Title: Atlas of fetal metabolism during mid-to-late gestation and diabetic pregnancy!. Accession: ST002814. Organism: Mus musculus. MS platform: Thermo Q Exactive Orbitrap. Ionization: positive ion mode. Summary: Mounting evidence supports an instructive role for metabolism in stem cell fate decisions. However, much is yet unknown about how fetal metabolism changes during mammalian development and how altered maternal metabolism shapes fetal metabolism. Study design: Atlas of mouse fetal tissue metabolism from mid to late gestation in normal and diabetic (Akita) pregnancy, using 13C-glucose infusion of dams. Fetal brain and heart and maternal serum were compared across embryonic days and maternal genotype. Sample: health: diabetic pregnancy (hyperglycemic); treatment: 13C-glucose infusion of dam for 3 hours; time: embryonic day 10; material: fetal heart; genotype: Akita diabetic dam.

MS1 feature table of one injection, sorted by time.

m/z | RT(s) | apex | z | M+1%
232.0818 | 444 | 4.8e4 | - | -
232.0916 | 444 | 4.4e4 | - | -
691.5811 | 444 | 4.3e4 | - | -
340.0845 | 444 | 3.8e4 | - | -
90.0617 | 444 | 3.7e4 | - | -
91.2872 | 444 | 3.4e4 | - | -
90.0493 | 444 | 2.4e4 | - | -
244.1910 | 444 | 1.9e4 | - | -
129.0661 | 447 | 2.2e5 | - | -
170.0578 | 447 | 2.0e5 | - | -
150.0863 | 447 | 1.8e5 | - | -
132.0624 | 447 | 1.1e5 | - | -
90.0647 | 447 | 8.4e4 | - | -
126.0144 | 447 | 6.0e4 | - | -
217.1296 | 447 | 5.0e4 | - | -
90.0674 | 447 | 4.7e4 | - | -
90.0790 | 447 | 4.5e4 | - | -
203.0484 | 447 | 3.0e4 | - | -
298.0972 | 447 | 2.2e4 | - | -
147.1226 | 450 | 2.5e5 | - | -
501.0662 | 450 | 2.2e5 | - | -
167.0487 | 450 | 2.1e5 | - | -
626.0812 | 450 | 2.0e5 | 1 | 14
127.0216 | 450 | 2.0e5 | - | -
518.0930 | 450 | 7.6e4 | - | -
393.0779 | 450 | 5.5e4 | - | -
296.1163 | 450 | 5.4e4 | - | -
672.5924 | 450 | 5.4e4 | - | -
378.0470 | 450 | 5.3e4 | - | -
726.1983 | 450 | 4.1e4 | - | -
130.0871 | 450 | 2.7e4 | - | -
164.0919 | 450 | 2.4e4 | - | -
735.1005 | 453 | 2.8e5 | 1 | 29
126.0173 | 453 | 2.0e5 | - | -
147.1001 | 453 | 1.9e5 | - | -
147.0507 | 453 | 1.8e5 | - | -
126.0271 | 453 | 1.7e5 | - | -
147.0668 | 453 | 1.2e5 | - | -
126.0610 | 453 | 1.2e5 | - | -
860.1156 | 453 | 1.1e5 | 1 | 49
